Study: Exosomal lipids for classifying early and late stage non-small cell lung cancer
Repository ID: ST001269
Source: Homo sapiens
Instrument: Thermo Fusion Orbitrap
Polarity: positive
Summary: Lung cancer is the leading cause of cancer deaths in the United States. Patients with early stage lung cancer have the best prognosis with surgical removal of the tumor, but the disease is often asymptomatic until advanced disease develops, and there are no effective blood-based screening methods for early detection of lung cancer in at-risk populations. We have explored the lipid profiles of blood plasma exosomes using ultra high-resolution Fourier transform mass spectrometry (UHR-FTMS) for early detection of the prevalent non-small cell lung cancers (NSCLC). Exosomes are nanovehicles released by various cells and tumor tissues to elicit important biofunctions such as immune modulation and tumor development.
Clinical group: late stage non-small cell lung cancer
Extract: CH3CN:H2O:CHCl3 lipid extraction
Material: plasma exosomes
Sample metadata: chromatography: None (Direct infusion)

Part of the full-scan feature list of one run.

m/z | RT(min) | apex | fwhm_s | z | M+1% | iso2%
815.700 | 3.47 | 1.5e5 | 188 | - | - | -
441.413 | 3.47 | 1.5e5 | 178 | - | - | -
239.128 | 3.47 | 1.5e5 | 70 | - | - | -
1022.770 | 3.47 | 1.5e5 | 108 | - | - | -
328.205 | 3.47 | 1.4e5 | 140 | - | - | -
735.573 | 3.47 | 1.3e5 | 194 | - | - | -
646.365 | 3.47 | 1.3e5 | 70 | - | - | -
1002.795 | 3.47 | 1.2e5 | 118 | - | - | -
410.472 | 3.47 | 1.2e5 | 59 | - | - | -
837.620 | 3.47 | 1.1e5 | 113 | - | - | -
788.672 | 3.47 | 1.0e5 | 135 | - | - | -
604.370 | 3.47 | 1.0e5 | 38 | - | - | -
796.622 | 3.47 | 9.8e4 | 38 | - | - | -
666.659 | 3.47 | 9.4e4 | 91 | - | - | -
286.310 | 3.56 | 1.7e5 | 199 | - | - | -
674.672 | 3.56 | 1.1e5 | 43 | - | - | -
855.741 | 3.56 | 9.3e4 | 97 | - | - | -
761.588 | 3.65 | 1.2e6 | 102 | - | - | -
389.257 | 3.65 | 8.4e5 | 102 | - | - | -
750.559 | 3.65 | 2.8e5 | 102 | - | - | -
462.291 | 3.65 | 1.9e5 | 86 | - | - | -
372.231 | 3.65 | 1.8e5 | 97 | - | - | -
602.338 | 3.65 | 1.6e5 | 81 | - | - | -
693.410 | 3.65 | 1.6e5 | 108 | - | - | -
692.634 | 3.65 | 1.6e5 | 199 | - | - | -
565.603 | 3.65 | 1.5e5 | 70 | - | - | -
731.606 | 3.65 | 1.5e5 | 199 | - | - | -
431.247 | 3.65 | 1.5e5 | 204 | - | - | -
299.314 | 3.65 | 1.3e5 | 145 | - | - | -
502.286 | 3.65 | 1.3e5 | 59 | - | - | -
692.480 | 3.65 | 1.3e5 | 81 | - | - | -
303.200 | 3.65 | 1.3e5 | 124 | - | - | -
529.414 | 3.65 | 1.2e5 | 97 | - | - | -
703.654 | 3.65 | 1.1e5 | 102 | - | - | -
258.243 | 3.65 | 1.1e5 | 48 | - | - | -
469.445 | 3.65 | 1.1e5 | 135 | - | - | -
461.257 | 3.65 | 1.1e5 | 48 | - | - | -
552.635 | 3.65 | 1.0e5 | 113 | - | - | -
229.272 | 3.65 | 1.0e5 | 54 | - | - | -
608.385 | 3.74 | 9.4e5 | 97 | 1 | 28 | -
